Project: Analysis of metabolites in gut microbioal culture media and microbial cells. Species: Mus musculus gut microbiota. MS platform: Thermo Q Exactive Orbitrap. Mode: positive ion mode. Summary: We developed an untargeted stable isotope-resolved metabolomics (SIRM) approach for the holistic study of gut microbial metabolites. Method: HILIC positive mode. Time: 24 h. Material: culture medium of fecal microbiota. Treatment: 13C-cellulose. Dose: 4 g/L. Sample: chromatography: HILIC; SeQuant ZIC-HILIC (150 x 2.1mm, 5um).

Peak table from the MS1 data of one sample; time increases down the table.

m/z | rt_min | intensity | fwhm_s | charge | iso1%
288.191 | 5.24 | 4.9e5 | 13 | - | -
351.165 | 5.24 | 4.6e5 | 7 | - | -
169.060 | 5.27 | 4.9e6 | 14 | 1 | 12
140.070 | 5.27 | 3.6e6 | 21 | - | -
252.095 | 5.27 | 1.8e6 | 14 | - | -
152.070 | 5.27 | 1.8e6 | 24 | - | -
112.051 | 5.27 | 1.3e6 | 17 | - | -
182.027 | 5.27 | 8.9e5 | 11 | - | -
139.061 | 5.27 | 8.1e5 | 10 | - | -
195.076 | 5.27 | 7.2e5 | 14 | - | -
268.103 | 5.27 | 7.2e5 | 11 | - | -
175.053 | 5.27 | 6.5e5 | 26 | - | -
253.129 | 5.27 | 5.5e5 | 14 | - | -
228.097 | 5.27 | 5.2e5 | 13 | - | -
136.075 | 5.29 | 1.6e6 | 20 | - | -
361.207 | 5.29 | 1.0e6 | 13 | - | -
186.087 | 5.31 | 4.6e6 | 16 | 1 | 5
131.952 | 5.31 | 7.4e5 | 17 | - | -
287.124 | 5.31 | 5.4e5 | 20 | - | -
358.196 | 5.31 | 4.4e5 | 20 | - | -
317.181 | 5.34 | 1.3e6 | 13 | - | -
243.133 | 5.34 | 1.1e6 | 41 | - | -
128.082 | 5.34 | 9.8e5 | 14 | - | -
134.060 | 5.34 | 9.2e5 | 23 | - | -
111.056 | 5.34 | 6.4e5 | 10 | - | -
268.069 | 5.34 | 5.7e5 | 4 | - | -
312.166 | 5.34 | 5.4e5 | 10 | - | -
205.064 | 5.34 | 4.6e5 | 10 | - | -
138.055 | 5.34 | 4.3e5 | 14 | - | -
132.060 | 5.36 | 4.0e6 | 7 | - | -
126.077 | 5.36 | 1.9e6 | 11 | - | -
196.097 | 5.36 | 1.4e6 | 36 | - | -
381.176 | 5.36 | 8.1e5 | 4 | - | -
119.027 | 5.36 | 8.0e5 | 11 | - | -
160.042 | 5.36 | 7.9e5 | 9 | - | -
232.129 | 5.36 | 7.9e5 | 29 | - | -
285.101 | 5.36 | 6.9e5 | 7 | - | -
254.149 | 5.36 | 6.5e5 | 7 | - | -
178.053 | 5.36 | 6.3e5 | 24 | - | -
275.124 | 5.38 | 4.4e6 | 14 | - | -
239.051 | 5.38 | 2.4e6 | 14 | - | -
229.997 | 5.38 | 2.3e6 | 20 | - | -
156.088 | 5.38 | 1.7e6 | 19 | - | -
235.074 | 5.38 | 1.6e6 | 21 | - | -
245.113 | 5.38 | 1.4e6 | 13 | - | -
245.974 | 5.38 | 9.9e5 | 20 | - | -
305.185 | 5.38 | 5.7e5 | 23 | - | -
119.049 | 5.38 | 5.3e5 | 9 | - | -
230.095 | 5.41 | 2.1e6 | 19 | - | -
190.107 | 5.41 | 2.0e6 | 26 | - | -
282.119 | 5.41 | 1.1e6 | 11 | - | -
181.060 | 5.41 | 1.0e6 | 10 | - | -
241.058 | 5.41 | 9.1e5 | 11 | - | -
370.206 | 5.41 | 6.6e5 | 7 | - | -
156.080 | 5.41 | 5.0e5 | 19 | - | -
238.079 | 5.43 | 2.5e6 | 13 | - | -
164.070 | 5.43 | 1.5e6 | 19 | - | -
516.236 | 5.43 | 8.8e5 | 16 | - | -
254.113 | 5.46 | 4.6e6 | 16 | 1 | 14
500.234 | 5.46 | 1.6e6 | 86 | - | -
231.097 | 5.46 | 7.0e5 | 14 | - | -
144.065 | 5.46 | 6.6e5 | 23 | - | -
343.233 | 5.48 | 6.7e5 | 43 | - | -
271.128 | 5.48 | 6.2e5 | 9 | - | -
502.265 | 5.50 | 2.0e6 | 53 | - | -
248.111 | 5.50 | 1.2e6 | 16 | - | -
198.087 | 5.50 | 1.0e6 | 16 | - | -
364.160 | 5.50 | 6.1e5 | 36 | - | -
360.212 | 5.53 | 3.5e6 | 40 | - | -
242.149 | 5.53 | 7.6e5 | 10 | - | -
450.210 | 5.55 | 3.2e6 | 11 | 1 | 10
173.128 | 5.55 | 2.9e6 | 48 | - | -
132.111 | 5.55 | 2.7e6 | 27 | - | -
172.108 | 5.55 | 1.5e6 | 19 | - | -
83.050 | 5.55 | 1.5e6 | 16 | - | -
271.074 | 5.55 | 1.4e6 | 19 | - | -
578.439 | 5.55 | 1.3e6 | 21 | - | -
299.113 | 5.55 | 1.1e6 | 9 | - | -
194.084 | 5.55 | 1.1e6 | 13 | - | -
214.074 | 5.55 | 1.0e6 | 11 | - | -
75.032 | 5.55 | 9.6e5 | 11 | - | -
124.059 | 5.55 | 9.1e5 | 11 | - | -
263.196 | 5.55 | 4.9e5 | 21 | - | -
430.227 | 5.55 | 4.3e5 | 11 | - | -
132.060 | 5.57 | 3.8e6 | 20 | - | -
319.115 | 5.57 | 2.9e6 | 13 | 1 | 26
255.133 | 5.57 | 2.6e6 | 24 | - | -
557.364 | 5.57 | 1.4e6 | 16 | 1 | 21
160.116 | 5.57 | 1.3e6 | 14 | - | -
132.092 | 5.60 | 4.0e6 | 9 | - | -
275.101 | 5.60 | 3.9e6 | 29 | - | -
87.094 | 5.60 | 3.1e6 | 44 | - | -
237.123 | 5.60 | 2.8e6 | 13 | - | -
200.164 | 5.60 | 2.3e6 | 20 | - | -
210.123 | 5.60 | 1.4e6 | 17 | - | -
242.113 | 5.60 | 1.2e6 | 13 | - | -
138.122 | 5.60 | 1.1e6 | 10 | - | -
189.123 | 5.60 | 1.0e6 | 27 | - | -
370.232 | 5.60 | 8.0e5 | 23 | - | -
405.197 | 5.60 | 7.6e5 | 17 | - | -
175.107 | 5.60 | 7.5e5 | 13 | - | -
86.094 | 5.62 | 3.3e6 | 10 | - | -
132.091 | 5.62 | 2.3e6 | 17 | - | -
191.048 | 5.62 | 1.5e6 | 21 | - | -
259.140 | 5.62 | 1.1e6 | 14 | - | -
86.091 | 5.62 | 9.1e5 | 9 | - | -
206.102 | 5.62 | 6.9e5 | 10 | - | -
361.216 | 5.62 | 6.7e5 | 31 | - | -
86.088 | 5.62 | 4.4e5 | 19 | - | -
264.108 | 5.65 | 8.4e5 | 11 | - | -
199.107 | 5.65 | 7.8e5 | 10 | - | -
610.272 | 5.65 | 7.4e5 | 11 | - | -
191.130 | 5.65 | 5.5e5 | 24 | - | -
287.102 | 5.67 | 1.2e6 | 9 | 1 | 18
355.197 | 5.67 | 1.0e6 | 30 | - | -
330.155 | 5.67 | 9.0e5 | 17 | - | -
135.101 | 5.67 | 8.4e5 | 46 | - | -
523.241 | 5.67 | 8.4e5 | 27 | - | -
271.139 | 5.67 | 7.5e5 | 9 | - | -
155.081 | 5.67 | 7.1e5 | 16 | - | -
249.098 | 5.67 | 6.9e5 | 7 | - | -
224.091 | 5.67 | 6.3e5 | 16 | - | -
227.139 | 5.69 | 4.1e6 | 33 | 1 | 6
173.092 | 5.69 | 4.0e6 | 13 | - | -
209.128 | 5.69 | 1.7e6 | 13 | - | -
287.171 | 5.69 | 1.6e6 | 17 | - | -
229.118 | 5.69 | 9.8e5 | 9 | - | -
276.106 | 5.69 | 9.4e5 | 6 | - | -
274.085 | 5.69 | 8.6e5 | 10 | - | -
182.092 | 5.69 | 7.7e5 | 30 | - | -
76.095 | 5.69 | 7.5e5 | 10 | - | -
423.197 | 5.69 | 6.7e5 | 24 | - | -
157.097 | 5.72 | 1.3e6 | 29 | - | -
272.163 | 5.72 | 9.4e5 | 10 | - | -
132.082 | 5.72 | 8.6e5 | 14 | - | -
118.082 | 5.72 | 6.8e5 | 9 | - | -
305.160 | 5.72 | 6.7e5 | 11 | - | -
139.098 | 5.74 | 2.9e6 | 16 | - | -
235.165 | 5.74 | 1.6e6 | 11 | - | -
507.255 | 5.74 | 6.8e5 | 7 | - | -
216.085 | 5.74 | 5.4e5 | 9 | - | -
315.158 | 5.76 | 2.1e6 | 14 | - | -
143.118 | 5.76 | 1.8e6 | 11 | - | -
153.066 | 5.79 | 9.8e5 | 27 | - | -
126.077 | 5.79 | 8.0e5 | 16 | - | -
337.128 | 5.79 | 7.2e5 | 9 | - | -
226.056 | 5.79 | 5.6e5 | 21 | - | -
138.091 | 5.79 | 5.2e5 | 9 | - | -
186.007 | 5.79 | 5.1e5 | 7 | - | -
114.057 | 5.81 | 3.2e6 | 9 | - | -
209.092 | 5.81 | 2.2e6 | 19 | - | -
207.185 | 5.81 | 6.4e5 | 14 | - | -
456.280 | 5.81 | 5.1e5 | 14 | - | -
208.096 | 5.84 | 3.3e6 | 20 | - | -
136.115 | 5.84 | 1.5e6 | 11 | - | -
167.081 | 5.84 | 8.3e5 | 11 | - | -
192.065 | 5.84 | 7.1e5 | 16 | - | -
302.207 | 5.84 | 6.3e5 | 10 | - | -
135.112 | 5.86 | 1.3e6 | 24 | - | -
294.180 | 5.86 | 7.0e5 | 9 | - | -
328.197 | 5.86 | 5.9e5 | 9 | - | -
120.093 | 5.86 | 5.8e5 | 14 | - | -
132.063 | 5.88 | 3.7e6 | 24 | - | -
271.176 | 5.88 | 3.3e6 | 13 | 1 | 9
516.236 | 5.88 | 7.8e5 | 11 | - | -
146.165 | 5.88 | 7.2e5 | 24 | - | -
321.111 | 5.88 | 5.6e5 | 11 | - | -
86.118 | 5.91 | 1.7e6 | 17 | - | -
136.115 | 5.91 | 1.7e6 | 16 | - | -
226.095 | 5.91 | 1.4e6 | 16 | - | -
277.139 | 5.91 | 9.1e5 | 16 | - | -
398.202 | 5.91 | 7.8e5 | 20 | - | -
243.073 | 5.91 | 7.2e5 | 11 | - | -
274.139 | 5.91 | 7.0e5 | 19 | - | -
215.998 | 5.93 | 9.3e5 | 11 | - | -
450.209 | 5.93 | 8.2e5 | 9 | - | -
137.045 | 5.95 | 3.7e6 | 14 | - | -
115.075 | 5.95 | 1.7e6 | 17 | - | -
532.434 | 5.95 | 6.8e5 | 10 | - | -
164.056 | 5.98 | 2.0e6 | 17 | - | -
244.129 | 5.98 | 1.5e6 | 31 | - | -
319.115 | 5.98 | 1.4e6 | 13 | - | -
131.090 | 5.98 | 1.2e6 | 30 | - | -
326.181 | 5.98 | 8.4e5 | 20 | - | -
90.110 | 5.98 | 7.3e5 | 11 | - | -
93.121 | 5.98 | 6.3e5 | 9 | - | -
84.081 | 6.00 | 2.6e6 | 26 | - | -
128.071 | 6.00 | 1.2e6 | 24 | - | -
269.087 | 6.00 | 1.1e6 | 13 | - | -
239.150 | 6.00 | 1.0e6 | 13 | - | -
80.050 | 6.00 | 9.6e5 | 21 | - | -
308.102 | 6.00 | 9.2e5 | 10 | - | -
137.118 | 6.00 | 8.1e5 | 26 | - | -
132.109 | 6.03 | 4.1e6 | 13 | - | -
175.086 | 6.03 | 2.7e6 | 11 | - | -
132.111 | 6.03 | 2.3e6 | 17 | - | -
289.139 | 6.03 | 2.2e6 | 14 | - | -
132.115 | 6.03 | 2.0e6 | 14 | - | -
132.113 | 6.03 | 1.9e6 | 26 | - | -
169.097 | 6.03 | 1.0e6 | 10 | - | -
